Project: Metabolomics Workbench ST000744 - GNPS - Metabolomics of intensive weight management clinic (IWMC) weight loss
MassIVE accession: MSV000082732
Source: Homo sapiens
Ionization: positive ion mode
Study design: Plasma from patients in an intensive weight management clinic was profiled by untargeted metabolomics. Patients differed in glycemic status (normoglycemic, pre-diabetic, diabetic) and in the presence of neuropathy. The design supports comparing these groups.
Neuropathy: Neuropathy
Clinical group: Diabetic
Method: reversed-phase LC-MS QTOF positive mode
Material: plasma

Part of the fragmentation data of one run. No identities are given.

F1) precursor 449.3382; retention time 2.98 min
59.0622:28 163.1094:1 171.1477:2 329.0089:1 389.2415:2 413.3237:1 414.3487:2 431.3454:2 431.4053:5 449.3410:100

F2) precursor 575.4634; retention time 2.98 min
149.0221:15 150.0280:6 205.0863:12 206.0888:5 223.0573:2 277.2265:3 279.1038:3 279.1585:14 280.1616:17 335.1712:3 387.3602:3 433.1432:9 433.1605:10 521.4497:5 539.4273:4 539.4460:3 557.4559:30 575.4658:100

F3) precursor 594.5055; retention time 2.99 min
279.2316:7 307.2574:2 391.3589:12 397.3138:3 405.3712:4 447.3678:3 449.3663:7 461.3987:4 495.4318:4 505.4478:4 513.4605:3 523.4460:9 541.4583:29 559.4738:100 576.4733:5 577.4792:83 594.5074:28

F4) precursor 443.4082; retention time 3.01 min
83.0867:7 189.1662:6 221.1888:6 263.2350:8 265.2531:10 283.2621:9 309.2133:10 323.2227:25 339.0077:14 371.3708:6 383.2379:9 389.3768:14 394.3321:6 407.3917:100 425.3261:10 425.3911:7 425.4136:12 443.4042:52

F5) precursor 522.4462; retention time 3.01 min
132.1375:3 163.1460:4 184.0730:9 251.2081:3 261.1839:3 263.2032:3 350.3176:4 357.2891:5 391.3697:3 392.3657:5 393.3062:6 451.3926:3 469.3991:34 487.4076:41 487.4526:3 504.3329:11 504.3938:13 505.4250:100

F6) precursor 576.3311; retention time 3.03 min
119.0840:9 149.0217:5 150.0288:5 263.1282:10 279.1555:13 280.1651:7 281.1730:10 307.1172:10 413.2841:6 522.4332:13 531.2766:24 531.2980:9 540.4542:10 541.4567:6 558.4647:45 559.3260:7 559.4712:7 576.3355:100

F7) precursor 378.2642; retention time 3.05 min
55.0583:8 83.0847:18 83.0941:5 100.1133:100 151.0954:18 211.1914:12 211.2025:46 236.0748:8 256.9529:13 256.9688:25 257.9628:25 257.9766:4 262.0538:17 279.0998:18 337.2686:5 343.2514:5 343.3181:20 361.3179:18

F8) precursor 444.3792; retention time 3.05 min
59.0626:29 165.1606:2 185.1150:4 195.1716:2 309.2113:6 310.2187:6 323.2247:10 324.2271:10 342.9102:3 363.3615:5 381.3585:4 381.3975:6 408.3879:5 409.3544:4 427.3424:4 427.3614:6 427.3920:3 444.3789:100

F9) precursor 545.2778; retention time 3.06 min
144.9408:2 165.0304:4 183.0406:12 229.0026:33 247.1688:2 321.2388:7 379.1050:10 435.1700:100 527.3834:2 528.3229:2 545.2802:60

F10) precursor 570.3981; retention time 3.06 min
371.2289:3 377.3416:100 401.3451:8 442.3375:3 443.3492:3 443.3852:3 473.3643:4 481.3140:3 489.4501:4 499.4339:6 499.4536:9 517.3536:15 517.4621:33 535.4476:11 535.4665:9 553.3720:11 553.4770:22 553.4988:4

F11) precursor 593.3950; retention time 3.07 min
59.0639:6 279.2318:2 280.2281:2 363.1688:7 403.3557:2 417.3715:4 419.2325:3 475.3055:2 476.3824:2 522.4405:3 533.3571:2 557.4539:2 558.4584:26 575.4534:2 575.4781:2 576.3222:2 576.4709:33 593.3895:100

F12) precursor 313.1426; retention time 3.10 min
65.0454:4 69.0706:2 91.0543:80 95.0886:6 149.0223:100 151.1140:3 184.1076:3 205.0863:27 205.1058:6 239.0574:3 253.2533:4 281.2430:6 295.2551:4 296.1902:8 313.1408:85

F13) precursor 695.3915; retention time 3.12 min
59.0622:5 351.3077:100 580.5399:19 635.4572:20

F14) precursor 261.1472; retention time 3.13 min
98.9759:57 99.9787:15 99.9867:11 139.9961:4 141.0075:100 158.9983:29 159.0324:41 159.9980:10 160.0292:14 201.0333:43 244.1157:41

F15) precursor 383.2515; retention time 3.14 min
301.1423:7 323.2273:100 324.2240:4 341.2401:5 383.2534:73

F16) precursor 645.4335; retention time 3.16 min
301.0739:2 301.1437:100 337.2302:3 367.2796:20 471.2564:2 525.2586:2 585.3965:15

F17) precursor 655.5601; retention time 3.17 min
59.0633:8 526.1829:4 526.2020:2 581.2295:2 581.2448:2 582.2469:19 582.2771:7 595.3058:2 595.3316:1 597.3738:2 597.4687:3 614.5140:1 638.3165:56 638.3848:2 655.5631:100

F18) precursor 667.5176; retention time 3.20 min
309.2100:17 323.2250:10 383.2482:4 607.4946:9 665.3729:1 667.5165:100

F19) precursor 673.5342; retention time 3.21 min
329.2430:100 367.2800:18 389.2624:4 613.5009:4 673.5331:84

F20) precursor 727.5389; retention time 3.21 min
309.2103:12 323.2232:5 383.2471:5 443.2652:18 607.4969:8 667.5172:100 727.5336:19

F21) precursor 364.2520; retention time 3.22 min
71.0863:2 253.2509:3 254.2557:5 255.2594:9 323.2238:100 327.2895:6 328.2939:3 329.2505:2 329.2956:51 341.2309:5 347.3072:36 364.2496:3

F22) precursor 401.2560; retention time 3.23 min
59.0577:2 59.0650:9 88.1129:4 139.1148:3 153.0533:7 301.1391:10 312.2904:8 323.2285:100 341.0866:49 341.1222:8 341.2297:11 366.3441:25 383.2543:11 383.2767:21

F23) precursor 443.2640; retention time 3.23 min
309.2095:25 323.2265:100 341.2343:4 383.2484:24 383.2898:3

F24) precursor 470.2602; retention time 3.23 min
253.2440:3 271.2744:3 307.2477:2 309.2422:3 309.2563:4 327.2891:100 389.3779:5 407.3695:3 410.3223:3 417.3711:17 434.3463:3 435.2874:23 435.3801:38 453.2199:4 453.2966:29 453.3881:15 453.4125:3 470.2573:54

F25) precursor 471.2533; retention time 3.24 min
113.0632:2 272.2633:2 301.1403:2 309.2511:1 327.3163:1 328.2926:23 351.2990:1 411.2451:2 411.2644:2 413.2691:11 418.3711:4 436.2766:2 436.3002:3 436.3827:9 454.2857:3 454.3113:2 454.3969:2 471.2567:100

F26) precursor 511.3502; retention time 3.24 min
59.0636:100 177.0883:13 184.0740:5 227.0453:11 275.1845:4 293.1978:44 325.2148:6 344.2280:13 429.2431:10 447.4288:5 451.2569:10 451.2959:20 455.1435:5 476.2202:52 476.2498:15 493.3680:52 494.2242:11 494.2570:32

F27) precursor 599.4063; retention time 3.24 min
219.1733:90 220.1775:100 221.1814:39 281.2474:3 319.2225:4 457.3385:3 546.5024:8 581.4471:10 582.3819:15 582.5386:4

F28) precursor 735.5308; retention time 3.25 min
184.0811:5 219.1830:2 345.2081:1 429.2439:10 429.2572:4 457.2839:4 617.1512:2 617.1890:17 675.4478:5 675.4888:3 691.4540:2 735.5338:100

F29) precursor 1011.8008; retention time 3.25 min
330.2453:5 635.5063:9 667.4036:9 667.5198:83 705.4512:5 727.4378:5 727.4625:7 727.4816:5 727.5292:5 891.6313:3 929.7180:21 951.5881:6 951.6152:13 951.6766:27 951.7018:23 952.6843:6 994.5422:6 1011.7919:100

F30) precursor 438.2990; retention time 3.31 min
113.0000:11 169.0256:61 378.1309:3 397.2928:4 421.2697:100 438.2981:29

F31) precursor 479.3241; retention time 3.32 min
59.0627:22 88.1130:91 89.1155:19 443.3878:4 461.4016:6 479.3249:100

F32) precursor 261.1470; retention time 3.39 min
89.0594:12 98.9767:100 99.9754:3 99.9836:5 116.9885:3 139.9992:16 140.9739:7 141.0045:47 158.9936:12 159.0287:12 159.9953:4 160.0391:8 201.0304:9 201.0745:22 202.1105:9

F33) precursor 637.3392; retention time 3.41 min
59.0636:5 133.0868:8 165.0305:11 177.1128:11 221.1372:6 241.0650:12 337.0179:9 353.1881:30 393.0960:11 525.1860:21 581.2729:100 601.4144:7 620.4301:9 628.9529:51

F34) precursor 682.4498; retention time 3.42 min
59.0632:26 89.0627:11 113.0973:8 119.0868:32 133.0674:26 133.0842:18 237.1591:11 411.1980:16 441.1902:27 531.2800:66 545.2422:17 581.2898:23 595.4257:12 637.3005:12 637.3228:20 665.3450:88 665.3709:22 673.9916:100

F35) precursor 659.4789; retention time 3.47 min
73.0714:1 89.0617:2 133.0868:3 177.1118:2 221.1342:1 265.1660:1 269.1351:1 385.3741:1 524.8257:1 599.4561:1 606.9691:1 623.3976:1 623.4696:1 642.4619:1 650.9673:10 651.4722:2 657.3773:1 659.4803:100

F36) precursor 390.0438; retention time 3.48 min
88.1113:7 88.1152:7 97.0673:13 149.0223:22 223.2047:100 269.8803:10 279.1585:5 349.0587:19 349.2427:17 355.0949:11 355.2606:13 355.2729:7 355.2920:26 355.3304:8 373.1851:18 373.2281:12 373.2836:23 373.3270:34

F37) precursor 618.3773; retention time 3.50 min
88.1135:12 338.2329:1 397.1977:1 441.3297:1 500.1546:1 506.2050:1 531.2796:1 558.1844:1 559.1747:2 562.2539:1 583.4503:1 601.3961:2 601.4623:1 609.3973:1 609.9236:1 618.3767:100

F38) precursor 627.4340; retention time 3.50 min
59.0632:6 219.1673:1 237.1130:1 237.1717:1 301.1379:3 348.3214:1 349.3281:2 413.2542:1 413.2815:3 476.3299:2 565.1940:1 567.0323:2 567.2624:1 567.3828:2 567.3961:1 609.4514:1 610.5093:1 627.4368:100

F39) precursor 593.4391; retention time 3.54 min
89.0606:3 133.0858:4 177.1117:2 221.1383:2 265.1681:1 279.2267:1 341.3403:2 385.3690:2 413.2757:1 450.2789:2 558.4568:3 575.4661:3 576.3451:2 576.4669:3 584.9259:18 585.4309:3 591.5459:1 593.4401:100

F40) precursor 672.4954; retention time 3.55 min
171.1017:3 227.1268:9 381.2210:5 393.2841:3 393.3056:2 394.2927:3 394.3123:4 399.2397:24 467.3732:14 483.3628:14 483.3906:3 559.0552:3 612.3963:4 637.1511:2 637.4712:25 655.3040:2 655.4874:5 672.5040:100

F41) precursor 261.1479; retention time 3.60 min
98.9763:100 99.9811:26 140.0043:27 141.0065:34 158.9995:16 159.0342:12 160.0008:16 160.0275:4 160.0342:18 201.0981:23 219.1181:10 261.1468:16

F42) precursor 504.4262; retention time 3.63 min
59.0632:4 149.0212:7 164.0807:3 165.0888:6 391.2761:5 428.3631:100 446.3771:37 446.4117:2 469.3475:8 469.3844:2 504.4206:44

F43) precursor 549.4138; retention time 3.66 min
89.0603:4 133.0857:6 177.1112:4 221.1360:2 265.1635:1 317.1046:5 341.3383:1 377.1292:2 406.2520:1 414.7616:2 415.2555:2 489.2533:12 531.4317:2 532.2743:3 532.4363:3 540.9007:31 541.4022:4 549.4153:100

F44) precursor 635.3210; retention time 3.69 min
59.0623:1 163.1113:2 205.0546:1 215.1398:1 219.1766:5 223.0536:2 241.1900:1 279.1146:1 335.1774:1 355.2112:1 361.0943:2 467.1376:6 523.2007:13 579.2600:21 633.3296:1 635.3224:100

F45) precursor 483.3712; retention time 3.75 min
59.0631:4 89.0616:5 133.0863:8 155.0917:3 177.1147:4 199.1345:2 205.1626:2 221.1378:2 340.2070:15 340.7089:2 371.2361:5 448.3771:4 465.3429:2 466.3706:12 473.3527:3 474.8607:43 475.3462:6 483.3754:100

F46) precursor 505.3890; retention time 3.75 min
59.0624:2 89.0606:7 133.0857:7 177.1114:9 221.1360:2 341.3461:3 362.2214:7 370.7307:3 385.3623:2 447.3874:4 470.3711:3 488.3036:3 488.3449:2 488.3717:3 496.8766:39 497.3707:8 503.8033:3 505.3883:100

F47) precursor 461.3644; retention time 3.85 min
71.0623:9 89.0613:4 133.0861:5 153.0539:5 177.1126:3 265.1649:2 318.1960:6 321.2379:2 326.7129:1 341.3441:2 419.3523:11 443.3563:3 444.3374:6 444.8394:1 452.8514:34 453.3508:2 459.2813:2 461.3628:100

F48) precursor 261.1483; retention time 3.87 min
98.9762:100 99.9787:27 139.0194:8 140.0041:24 141.0043:17 156.9254:5 159.0005:16 159.0319:41 159.9954:19 160.0328:4 160.0383:18 178.0959:7 200.0592:7 201.0579:31 220.0587:9 226.1502:4 226.1927:11 243.1542:9

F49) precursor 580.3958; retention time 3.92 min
119.0860:33 133.0645:3 301.1414:58 302.1472:55 413.2747:2 429.3058:10 544.4833:4 544.5051:3 562.4968:15 563.3762:100 580.4001:92

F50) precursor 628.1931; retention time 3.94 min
73.0472:2 207.0317:8 223.0631:22 241.0746:3 266.9984:18 281.0517:18 297.0829:8 341.0187:17 355.0701:84 371.1008:100 389.1121:3 429.0888:16 445.1189:31 593.1597:7 611.1635:5 628.1917:86

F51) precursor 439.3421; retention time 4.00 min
59.0628:9 111.1227:7 165.1224:6 177.1592:8 279.1586:8 281.2471:8 315.3171:21 317.3270:20 333.3159:49 343.3101:12 351.3276:54 361.3091:15 361.3235:7 377.3369:10 398.2891:22 398.3052:7 422.3515:10 439.3393:100

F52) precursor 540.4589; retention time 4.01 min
59.0652:24 102.1289:100 165.0908:57 191.1001:18 191.1128:43 253.1043:47 262.9707:21 271.1216:22 283.0442:22 327.2032:24 373.2642:19 439.3199:28 487.4504:29 505.4188:15 505.4815:22 523.3813:45 523.4126:82 523.4370:45

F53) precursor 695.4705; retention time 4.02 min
203.1384:3 219.1737:83 242.1130:6 408.2586:2 460.2819:5 580.5371:83 597.4105:4 622.3598:5 635.1744:2 635.4417:5 678.4408:33 678.4766:9 695.4722:100

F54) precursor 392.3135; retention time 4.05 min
57.0723:2 71.0874:3 113.1327:2 121.0278:2 149.0229:100 150.0259:52 167.0329:13 168.0362:7 279.1588:4 280.1612:8

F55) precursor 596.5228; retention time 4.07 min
245.2277:3 263.2347:3 279.2319:5 318.1152:3 407.3827:2 515.4731:4 515.4908:5 525.4734:8 533.4979:4 543.4750:27 555.4194:5 561.4839:100 578.4859:4 579.5020:47 596.5143:21

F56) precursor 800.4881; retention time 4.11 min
59.0631:3 149.0229:5 150.0258:2 167.0345:1 184.0731:3 279.1626:2 391.2878:11 392.2887:18 393.2924:13 408.3136:1 409.3180:2 413.2634:2 414.2681:1 740.3233:1 740.4481:1 782.5669:10 782.5948:2 800.4965:100

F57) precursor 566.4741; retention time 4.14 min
88.1125:10 147.1167:2 161.1314:2 369.3512:100 479.3761:3

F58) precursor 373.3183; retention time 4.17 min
57.0729:6 95.0931:5 101.1028:3 129.0564:25 130.0571:26 131.0565:9 271.9435:25 356.1173:38 356.3130:19 373.3214:100

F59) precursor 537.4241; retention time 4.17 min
59.0627:8 282.0499:5 416.9489:2 432.9859:1 477.0700:1 477.3197:3 483.4122:1 496.1972:2 504.0947:2 520.1411:2 537.4207:100

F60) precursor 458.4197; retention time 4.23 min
59.0625:9 88.1137:100 147.1231:9 174.0396:11 180.0651:10 286.1574:11 301.1447:10 315.1795:32 398.2967:89 409.3331:9 417.2809:10 423.3051:15 423.3681:24 423.3896:12 441.3147:72 441.3622:15 441.3854:37 441.4135:10
